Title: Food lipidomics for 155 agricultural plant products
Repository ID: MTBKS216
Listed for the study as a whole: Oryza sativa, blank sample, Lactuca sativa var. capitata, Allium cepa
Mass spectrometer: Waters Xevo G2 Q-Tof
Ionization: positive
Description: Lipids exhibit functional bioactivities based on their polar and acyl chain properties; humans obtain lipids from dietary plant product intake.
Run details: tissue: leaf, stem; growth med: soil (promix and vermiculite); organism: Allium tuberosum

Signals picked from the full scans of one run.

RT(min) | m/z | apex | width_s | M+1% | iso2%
10.14 | 953.877 | 2.5e2 | 3 | - | -
10.15 | 946.885 | 1.0e3 | 3 | - | -
10.15 | 690.495 | 6.2e2 | 2 | - | -
10.15 | 860.813 | 5.1e2 | 3 | - | -
10.15 | 861.833 | 2.7e2 | 2 | - | -
10.15 | 697.468 | 2.6e2 | 2 | - | -
10.15 | 149.026 | 9.8e2 | 8 | - | -
10.15 | 894.527 | 5.7e2 | 2 | - | -
10.15 | 872.600 | 5.4e2 | 1 | - | -
10.15 | 537.445 | 4.9e2 | 2 | - | -
10.15 | 241.206 | 4.2e2 | 1 | - | -
10.15 | 338.344 | 4.1e2 | 2 | - | -
10.15 | 838.815 | 3.0e2 | 1 | - | -
10.16 | 979.901 | 5.5e2 | 2 | - | -
10.16 | 118.090 | 3.4e2 | 7 | - | -
10.16 | 947.873 | 7.0e2 | 2 | - | -
10.16 | 693.442 | 2.7e2 | 4 | - | -
10.16 | 1068.745 | 6.6e2 | 2 | - | -
10.16 | 984.886 | 3.5e2 | 3 | - | -
10.16 | 1069.765 | 3.4e2 | 3 | - | -
10.16 | 1464.180 | 3.1e2 | 3 | - | -
10.16 | 991.903 | 3.1e2 | 1 | - | -
10.17 | 167.034 | 5.8e2 | 7 | - | -
10.17 | 893.534 | 5.0e2 | 7 | - | -
10.17 | 782.558 | 3.9e2 | 4 | - | -
10.17 | 938.878 | 3.8e2 | 3 | - | -
10.17 | 338.339 | 3.4e2 | 3 | - | -
10.17 | 895.565 | 2.6e2 | 2 | - | -
10.17 | 887.833 | 7.2e2 | 3 | - | -
10.17 | 712.493 | 3.9e2 | 2 | - | -
10.18 | 1018.926 | 1.3e3 | 3 | 50 | -
10.18 | 951.836 | 6.5e2 | 2 | - | -
10.18 | 838.843 | 3.4e2 | 2 | - | -
10.18 | 900.864 | 2.7e2 | 1 | - | -
10.19 | 871.582 | 8.5e2 | 3 | - | -
10.19 | 1065.766 | 8.3e2 | 4 | 98 | -
10.19 | 279.164 | 4.5e2 | 4 | - | -
10.20 | 1017.904 | 1.6e3 | 6 | 93 | -
10.20 | 1067.754 | 9.5e2 | 6 | 86 | -
10.20 | 913.846 | 7.0e2 | 6 | - | -
10.20 | 129.101 | 4.0e2 | 5 | - | -
10.20 | 909.856 | 3.2e2 | 4 | - | -
10.20 | 928.864 | 6.0e2 | 1 | - | -
10.20 | 279.158 | 4.1e2 | 3 | - | -
10.21 | 188.960 | 7.8e2 | 9 | - | -
10.21 | 714.502 | 6.1e2 | 5 | - | -
10.21 | 888.838 | 4.5e2 | 3 | - | -
10.21 | 873.802 | 3.8e2 | 3 | - | -
10.21 | 681.640 | 3.4e2 | 2 | - | -
10.21 | 886.832 | 1.2e3 | 4 | - | -
10.21 | 149.931 | 6.4e2 | 2 | - | -
10.21 | 898.849 | 5.5e2 | 6 | - | -
10.21 | 796.773 | 5.1e2 | 5 | - | -
10.22 | 1065.747 | 9.6e2 | 4 | - | -
10.22 | 838.817 | 4.7e2 | 4 | - | -
10.22 | 951.801 | 4.3e2 | 3 | - | -
10.22 | 982.851 | 3.0e2 | 3 | - | -
10.22 | 872.581 | 5.8e2 | 2 | - | -
10.22 | 992.849 | 2.9e2 | 3 | - | -
10.22 | 1004.932 | 2.5e2 | 3 | - | -
10.23 | 1011.906 | 6.5e2 | 6 | - | -
10.23 | 898.825 | 3.4e2 | 1 | - | -
10.23 | 951.827 | 9.7e2 | 3 | - | -
10.23 | 392.283 | 3.2e2 | 2 | - | -
10.23 | 758.552 | 2.9e2 | 2 | - | -
10.24 | 1017.930 | 6.7e2 | 1 | - | -
10.24 | 908.854 | 4.7e2 | 1 | - | -
10.24 | 895.548 | 4.4e2 | 3 | - | -
10.24 | 118.087 | 3.1e2 | 2 | - | -
10.24 | 697.459 | 3.4e2 | 1 | - | -
10.24 | 1010.908 | 7.0e2 | 5 | - | -
10.24 | 797.767 | 4.7e2 | 2 | - | -
10.24 | 688.490 | 4.1e2 | 2 | - | -
10.24 | 695.447 | 3.3e2 | 2 | - | -
10.24 | 952.842 | 3.3e2 | 4 | - | -
10.24 | 892.536 | 2.9e2 | 2 | - | -
10.25 | 1579.433 | 5.5e2 | 1 | - | -
10.25 | 190.960 | 9.1e2 | 5 | - | -
10.25 | 758.575 | 4.0e2 | 2 | - | -
10.25 | 900.843 | 2.9e2 | 4 | - | -
10.25 | 712.488 | 2.9e2 | 2 | - | -
10.26 | 1018.897 | 4.0e2 | 3 | - | -
10.26 | 691.495 | 3.8e2 | 4 | - | -
10.26 | 209.081 | 3.2e2 | 3 | - | -
10.26 | 909.850 | 2.6e2 | 2 | - | -
10.26 | 149.934 | 8.0e2 | 5 | - | -
10.26 | 690.505 | 4.5e2 | 2 | - | -
10.26 | 537.427 | 4.0e2 | 1 | - | -
10.27 | 1578.413 | 1.1e3 | 3 | 56 | -
10.27 | 1056.298 | 3.7e2 | 2 | - | -
10.27 | 338.345 | 3.6e2 | 3 | - | -
10.27 | 1010.861 | 3.5e2 | 2 | - | -
10.27 | 978.923 | 2.7e2 | 3 | - | -
10.28 | 978.873 | 7.6e2 | 2 | - | -
10.28 | 758.562 | 5.0e2 | 1 | - | -
10.28 | 940.856 | 3.3e2 | 2 | - | -
10.28 | 1067.767 | 3.3e2 | 3 | - | -
10.28 | 940.885 | 6.2e2 | 2 | - | -
10.28 | 934.875 | 4.3e2 | 5 | - | -
10.28 | 872.564 | 7.3e2 | 4 | 31 | -
10.28 | 892.525 | 3.5e2 | 2 | - | -
10.28 | 234.056 | 2.7e2 | 2 | - | -
10.29 | 149.024 | 7.9e2 | 1 | 17 | -
10.29 | 241.208 | 4.5e2 | 3 | - | -
10.29 | 427.380 | 3.0e2 | 3 | - | -
10.29 | 695.467 | 2.6e2 | 2 | - | -
10.30 | 714.510 | 5.5e2 | 4 | - | -
10.30 | 1017.915 | 4.1e2 | 2 | - | -
10.30 | 998.920 | 5.1e2 | 3 | - | -
10.30 | 190.965 | 4.0e2 | 3 | - | -
10.30 | 782.564 | 3.4e2 | 6 | - | -
10.30 | 712.484 | 2.7e2 | 2 | - | -
10.31 | 279.163 | 4.8e2 | 2 | - | -
10.31 | 759.567 | 2.9e2 | 3 | - | -
10.31 | 1011.908 | 2.6e2 | 2 | - | -
10.32 | 872.577 | 7.8e2 | 4 | - | -
10.32 | 714.499 | 4.7e2 | 6 | - | -
10.32 | 935.868 | 3.5e2 | 4 | - | -
10.32 | 979.898 | 7.8e2 | 4 | - | -
10.32 | 536.434 | 6.3e2 | 7 | - | -
10.32 | 691.506 | 3.4e2 | 2 | 40 | -
10.32 | 999.888 | 2.6e2 | 2 | - | -
10.33 | 1028.737 | 4.2e2 | 1 | - | -
10.33 | 1030.740 | 4.9e2 | 2 | - | -
10.33 | 650.691 | 4.2e2 | 2 | - | -
10.33 | 873.570 | 3.3e2 | 2 | - | -
10.33 | 111.085 | 3.0e2 | 4 | - | -
10.33 | 688.475 | 3.0e2 | 6 | - | -
10.33 | 999.934 | 2.5e2 | 4 | - | -
10.34 | 149.025 | 9.3e2 | 8 | - | -
10.34 | 980.903 | 7.2e2 | 4 | - | -
10.34 | 941.876 | 5.4e2 | 6 | - | -
10.34 | 893.541 | 5.1e2 | 9 | - | -
10.35 | 147.934 | 6.4e2 | 6 | - | -
10.35 | 691.522 | 3.0e2 | 9 | - | -
10.35 | 613.561 | 2.7e2 | 7 | - | -
10.35 | 982.908 | 2.6e2 | 2 | - | -
10.36 | 666.702 | 6.5e2 | 6 | 32 | -
10.36 | 671.456 | 2.9e2 | 2 | - | -
10.37 | 962.870 | 3.5e2 | 3 | - | -
10.38 | 961.895 | 1.5e3 | 5 | - | -
10.38 | 391.286 | 1.1e3 | 6 | 29 | -
10.38 | 997.900 | 3.2e2 | 5 | - | -
10.39 | 190.962 | 7.1e2 | 3 | - | -
10.39 | 947.783 | 4.5e2 | 5 | - | -
10.40 | 960.896 | 1.6e3 | 3 | 68 | -
10.40 | 681.627 | 1.0e3 | 6 | 69 | -
10.40 | 932.816 | 8.5e2 | 6 | - | -
10.40 | 698.658 | 7.9e2 | 5 | - | -
10.40 | 986.902 | 4.5e2 | 5 | - | -
10.40 | 1001.910 | 3.8e2 | 7 | 78 | -
10.41 | 977.693 | 1.4e3 | 5 | - | -
10.41 | 681.638 | 1.1e3 | 6 | - | -
10.41 | 931.817 | 8.9e2 | 6 | 79 | -
10.41 | 1043.928 | 5.0e2 | 4 | - | -
10.41 | 1042.938 | 4.7e2 | 3 | - | -
10.41 | 695.455 | 3.1e2 | 5 | - | -
10.41 | 1205.069 | 3.0e2 | 5 | - | -
10.41 | 923.860 | 2.5e2 | 3 | - | -
10.43 | 784.567 | 4.6e2 | 5 | - | -
10.43 | 927.051 | 2.6e2 | 5 | - | -
10.44 | 914.846 | 1.2e3 | 4 | - | -
10.44 | 888.864 | 1.0e3 | 7 | - | -
10.44 | 975.705 | 9.4e2 | 5 | 67 | -
10.44 | 170.126 | 6.2e2 | 4 | - | -
10.44 | 894.524 | 4.1e2 | 7 | - | -
10.44 | 948.807 | 4.4e2 | 2 | - | -
10.44 | 922.875 | 3.0e2 | 5 | - | -
10.45 | 953.876 | 4.8e2 | 8 | - | -
10.45 | 1054.016 | 2.6e2 | 6 | - | -
10.46 | 147.931 | 1.0e3 | 3 | - | -
10.46 | 912.849 | 7.9e2 | 5 | - | -
10.47 | 190.959 | 8.2e2 | 2 | - | -
10.47 | 241.200 | 3.4e2 | 4 | - | -
10.47 | 714.515 | 3.0e2 | 2 | - | -
10.48 | 147.934 | 9.5e2 | 4 | - | -
10.48 | 978.709 | 4.3e2 | 2 | - | -
10.48 | 716.514 | 3.6e2 | 5 | - | -
10.48 | 872.566 | 6.6e2 | 9 | - | -
10.48 | 784.548 | 4.2e2 | 3 | - | -
10.49 | 167.037 | 3.9e2 | 14 | - | -
10.49 | 969.889 | 3.9e2 | 2 | - | -
10.49 | 986.892 | 3.4e2 | 2 | - | -
10.49 | 825.807 | 2.6e2 | 2 | - | -
10.49 | 892.533 | 5.4e2 | 2 | 87 | -
10.49 | 576.496 | 3.8e2 | 2 | - | -
10.49 | 207.158 | 3.3e2 | 5 | - | -
10.49 | 889.851 | 3.2e2 | 1 | - | -
10.50 | 954.910 | 3.7e2 | 2 | - | -
10.50 | 977.685 | 3.2e2 | 2 | - | -
10.50 | 1054.003 | 3.2e2 | 3 | - | -
10.50 | 956.917 | 2.6e2 | 3 | - | -
10.50 | 887.846 | 1.2e3 | 2 | - | -
10.50 | 893.525 | 7.4e2 | 1 | - | -
10.51 | 980.897 | 8.4e2 | 2 | - | -
10.51 | 241.200 | 4.7e2 | 2 | - | -
10.51 | 129.105 | 4.6e2 | 13 | - | -
10.51 | 1069.754 | 4.4e2 | 2 | - | -
10.51 | 1020.940 | 3.5e2 | 3 | - | -
10.51 | 895.545 | 3.1e2 | 4 | - | -
10.51 | 691.486 | 2.8e2 | 2 | - | -
10.51 | 338.342 | 6.2e2 | 2 | - | -
10.52 | 693.456 | 5.0e2 | 2 | - | -
10.52 | 147.929 | 1.0e3 | 2 | - | -
10.52 | 690.509 | 5.2e2 | 6 | 68 | -
10.52 | 171.149 | 3.8e2 | 3 | - | -
10.52 | 758.544 | 3.2e2 | 3 | - | -
10.53 | 966.905 | 1.2e3 | 2 | - | -
10.53 | 167.033 | 3.2e2 | 3 | - | -
10.53 | 118.084 | 2.7e2 | 1 | - | -
10.53 | 955.902 | 2.6e2 | 2 | - | -
10.53 | 1019.941 | 5.1e2 | 3 | - | -
10.53 | 784.576 | 4.8e2 | 2 | 53 | -
10.53 | 139.125 | 3.0e2 | 3 | - | -
10.53 | 915.872 | 9.1e2 | 2 | - | -
10.53 | 892.539 | 6.4e2 | 3 | - | -
10.53 | 893.519 | 5.0e2 | 2 | - | -
10.53 | 1069.773 | 4.7e2 | 3 | - | -
10.53 | 167.030 | 3.0e2 | 4 | - | -
10.53 | 1070.757 | 3.0e2 | 5 | - | -
10.53 | 1052.998 | 2.6e2 | 2 | - | -
10.54 | 908.497 | 4.7e2 | 2 | - | -
10.54 | 981.911 | 4.6e2 | 2 | - | -
10.54 | 241.205 | 4.3e2 | 2 | - | -
10.54 | 716.513 | 4.3e2 | 2 | - | -
10.54 | 986.917 | 3.2e2 | 2 | - | -
10.54 | 712.493 | 2.5e2 | 7 | - | -
10.54 | 125.107 | 2.8e2 | 1 | - | -
10.55 | 871.569 | 1.3e3 | 12 | - | -
10.55 | 427.380 | 3.2e2 | 5 | - | -
10.55 | 1067.760 | 2.9e2 | 4 | 86 | -
10.55 | 1019.907 | 6.8e2 | 6 | - | -
10.55 | 1012.900 | 6.6e2 | 2 | - | -
10.55 | 171.154 | 3.6e2 | 1 | - | -
10.56 | 980.902 | 1.3e3 | 4 | - | -
10.56 | 536.433 | 5.2e2 | 7 | - | -
10.56 | 1069.737 | 3.7e2 | 3 | - | -
10.56 | 1013.929 | 3.5e2 | 6 | - | -
10.56 | 1020.942 | 3.4e2 | 3 | - | -
10.56 | 907.524 | 2.9e2 | 2 | - | -
10.56 | 783.562 | 3.5e2 | 4 | - | -
10.56 | 873.563 | 2.8e2 | 1 | - | -
10.57 | 971.845 | 4.8e2 | 7 | - | -
10.58 | 537.438 | 4.5e2 | 8 | - | -
10.58 | 824.806 | 3.6e2 | 4 | - | -
10.59 | 714.494 | 5.1e2 | 4 | - | -
10.59 | 758.543 | 3.4e2 | 5 | - | -
10.59 | 167.036 | 3.2e2 | 7 | - | -
10.59 | 749.698 | 2.8e2 | 4 | - | -
10.59 | 744.759 | 2.7e2 | 4 | - | -
10.60 | 714.515 | 4.8e2 | 4 | - | -
10.60 | 171.149 | 3.7e2 | 3 | - | -
10.60 | 907.506 | 2.7e2 | 5 | - | -
10.61 | 190.955 | 7.2e2 | 4 | - | -
10.61 | 1036.934 | 3.2e2 | 3 | - | -
10.61 | 972.847 | 3.2e2 | 3 | - | -
10.61 | 780.551 | 3.1e2 | 4 | - | -
10.61 | 970.897 | 3.0e2 | 6 | - | -
10.61 | 1022.936 | 2.6e2 | 4 | - | -
10.62 | 1005.929 | 5.3e2 | 3 | - | -
10.62 | 974.904 | 3.5e2 | 7 | - | -
10.63 | 876.860 | 7.6e2 | 6 | - | -
10.63 | 750.698 | 3.4e2 | 4 | - | -
10.63 | 1004.923 | 2.5e2 | 5 | - | -
10.64 | 188.962 | 1.0e3 | 11 | - | -
10.64 | 536.416 | 3.1e2 | 3 | - | -
10.65 | 941.870 | 6.1e2 | 3 | - | -
10.65 | 758.579 | 3.8e2 | 3 | - | -
10.65 | 971.860 | 3.5e2 | 4 | - | -
10.65 | 894.538 | 2.5e2 | 3 | - | -
10.65 | 1008.933 | 1.3e3 | 3 | - | -
10.65 | 877.858 | 5.3e2 | 3 | - | -
10.65 | 782.579 | 3.8e2 | 7 | - | -
10.66 | 125.108 | 6.2e2 | 2 | - | -
10.66 | 942.857 | 3.0e2 | 5 | - | -
10.66 | 940.880 | 5.6e2 | 6 | - | -
10.66 | 149.025 | 1.1e3 | 19 | - | -
10.66 | 927.871 | 8.3e2 | 5 | - | -
10.66 | 893.522 | 6.5e2 | 2 | - | -
10.66 | 1055.760 | 5.8e2 | 2 | - | -
10.66 | 714.507 | 5.5e2 | 5 | - | -
10.67 | 149.932 | 8.9e2 | 3 | - | -
10.67 | 1128.054 | 5.9e2 | 1 | - | -
10.67 | 671.458 | 5.7e2 | 2 | - | -
10.67 | 279.161 | 4.3e2 | 6 | - | -
10.67 | 118.088 | 3.8e2 | 8 | - | -
10.67 | 241.203 | 3.3e2 | 8 | - | -
10.67 | 158.157 | 3.3e2 | 1 | - | -
10.67 | 907.522 | 3.0e2 | 2 | - | -
10.67 | 198.161 | 2.7e2 | 4 | - | -
10.68 | 936.883 | 4.7e2 | 3 | - | -
10.68 | 111.094 | 5.3e2 | 4 | - | -
10.68 | 129.105 | 5.0e2 | 2 | - | -
10.68 | 338.348 | 5.0e2 | 2 | - | -
10.68 | 1215.930 | 3.4e2 | 1 | - | -
10.68 | 1004.901 | 3.0e2 | 4 | - | -
10.69 | 1127.048 | 1.2e3 | 2 | - | -
10.69 | 393.271 | 4.7e2 | 2 | - | -
10.69 | 867.875 | 3.7e2 | 2 | - | -
10.69 | 955.721 | 3.4e2 | 2 | - | -
10.69 | 780.555 | 2.8e2 | 3 | - | -
10.69 | 866.852 | 1.3e3 | 3 | - | -
10.69 | 190.959 | 1.0e3 | 3 | - | -
10.69 | 906.894 | 6.5e2 | 3 | - | -
10.69 | 636.645 | 4.8e2 | 4 | - | -
10.70 | 536.433 | 5.8e2 | 4 | - | -
10.70 | 1129.066 | 4.4e2 | 4 | - | -
10.70 | 980.842 | 3.1e2 | 1 | - | -
10.70 | 147.932 | 9.4e2 | 15 | - | -
10.70 | 905.885 | 6.2e2 | 2 | - | -
10.70 | 758.561 | 4.7e2 | 3 | - | -
10.70 | 171.137 | 4.4e2 | 2 | - | -
10.70 | 934.900 | 2.9e2 | 3 | - | -
10.70 | 869.814 | 2.8e2 | 2 | - | -
10.70 | 871.551 | 8.1e2 | 3 | - | -
10.70 | 391.269 | 5.8e2 | 2 | - | -
10.70 | 1216.942 | 3.0e2 | 2 | - | -
10.71 | 188.958 | 7.4e2 | 8 | - | -
10.71 | 129.098 | 6.0e2 | 2 | - | -
10.71 | 619.598 | 2.8e2 | 4 | - | -
10.72 | 690.499 | 7.5e2 | 5 | - | -
10.72 | 1019.883 | 5.8e2 | 4 | 43 | -
10.72 | 906.880 | 5.5e2 | 4 | - | -
10.72 | 867.868 | 3.5e2 | 2 | - | -
10.72 | 207.162 | 3.1e2 | 10 | - | -
10.72 | 171.148 | 5.4e2 | 3 | - | -
10.72 | 169.130 | 2.5e2 | 7 | - | -
10.73 | 759.568 | 3.2e2 | 1 | - | -
10.74 | 866.865 | 6.6e2 | 2 | - | -
10.74 | 688.482 | 5.4e2 | 4 | - | -
10.74 | 1127.095 | 3.4e2 | 2 | - | -
10.74 | 893.542 | 6.3e2 | 6 | - | -
10.74 | 758.546 | 5.4e2 | 3 | - | -
10.74 | 867.830 | 4.4e2 | 5 | - | -
10.74 | 716.512 | 3.6e2 | 3 | - | -
10.74 | 825.796 | 3.0e2 | 2 | - | -
10.74 | 953.722 | 2.9e2 | 2 | - | -
10.74 | 636.637 | 2.8e2 | 2 | - | -
10.74 | 338.343 | 2.7e2 | 4 | - | -
10.75 | 241.205 | 6.2e2 | 2 | - | -
10.75 | 118.086 | 5.9e2 | 1 | - | -
10.75 | 183.150 | 3.4e2 | 2 | - | -
10.75 | 715.498 | 6.3e2 | 1 | - | -
10.75 | 712.511 | 3.9e2 | 3 | - | -
10.75 | 926.841 | 2.7e2 | 4 | - | -
10.76 | 690.513 | 6.0e2 | 3 | - | -
10.76 | 688.500 | 3.7e2 | 3 | - | -
10.76 | 1020.915 | 2.7e2 | 3 | - | -
10.76 | 167.033 | 4.7e2 | 3 | - | -
10.77 | 149.937 | 5.2e2 | 5 | - | -
10.77 | 427.373 | 3.5e2 | 2 | - | -
10.77 | 199.170 | 2.8e2 | 7 | - | -
10.77 | 885.890 | 2.7e2 | 2 | - | -
10.77 | 392.283 | 5.8e2 | 3 | - | -
10.77 | 129.103 | 5.7e2 | 2 | - | -
10.77 | 207.160 | 4.3e2 | 1 | - | -
10.77 | 927.882 | 3.2e2 | 2 | - | -
10.77 | 279.152 | 2.9e2 | 2 | - | -
10.78 | 149.021 | 1.1e3 | 1 | - | -
10.78 | 167.039 | 5.4e2 | 1 | - | -
10.78 | 863.903 | 2.6e2 | 2 | - | -
10.78 | 895.544 | 2.7e2 | 3 | - | -
10.79 | 207.155 | 2.6e2 | 2 | - | -
10.79 | 149.931 | 1.1e3 | 4 | - | -
10.79 | 871.576 | 9.7e2 | 3 | - | -
10.79 | 149.028 | 7.6e2 | 2 | - | -
10.79 | 171.146 | 4.5e2 | 3 | - | -
10.81 | 536.416 | 7.1e2 | 1 | - | -
10.81 | 1135.789 | 4.4e2 | 2 | - | -
10.81 | 692.507 | 2.8e2 | 2 | - | -
10.81 | 782.568 | 5.0e2 | 2 | - | -
10.81 | 691.495 | 3.2e2 | 2 | - | -
10.82 | 715.507 | 4.5e2 | 2 | - | -
10.82 | 917.893 | 5.1e2 | 3 | - | -
10.82 | 1007.895 | 2.8e2 | 2 | - | -
10.83 | 149.025 | 1.1e3 | 11 | - | -
10.83 | 749.692 | 3.6e2 | 3 | - | -
10.83 | 907.524 | 2.5e2 | 7 | - | -
10.84 | 1086.969 | 7.9e2 | 2 | - | -
10.84 | 871.563 | 7.8e2 | 3 | - | -
10.84 | 988.910 | 6.1e2 | 3 | 57 | -
10.84 | 695.465 | 5.6e2 | 2 | - | -
10.84 | 338.341 | 5.4e2 | 3 | - | -
10.84 | 893.512 | 4.1e2 | 3 | - | -
10.85 | 916.891 | 8.9e2 | 2 | - | -
10.85 | 279.161 | 3.9e2 | 2 | - | -
10.85 | 1135.826 | 6.9e2 | 2 | - | -
10.85 | 1134.844 | 5.8e2 | 1 | - | -
10.85 | 894.542 | 7.0e2 | 2 | - | -
10.85 | 968.912 | 4.0e2 | 4 | - | -
10.85 | 690.474 | 3.3e2 | 2 | - | -
10.86 | 1087.981 | 5.1e2 | 5 | - | -
10.86 | 1044.737 | 4.9e2 | 2 | - | -
10.86 | 893.564 | 4.6e2 | 2 | - | -
10.86 | 118.088 | 3.4e2 | 8 | - | -
10.86 | 1135.809 | 1.1e3 | 6 | 47 | -
10.86 | 872.572 | 1.1e3 | 2 | - | -
10.86 | 714.503 | 5.4e2 | 6 | - | -
10.86 | 209.088 | 2.6e2 | 2 | - | -
10.87 | 1085.969 | 1.5e3 | 4 | - | -
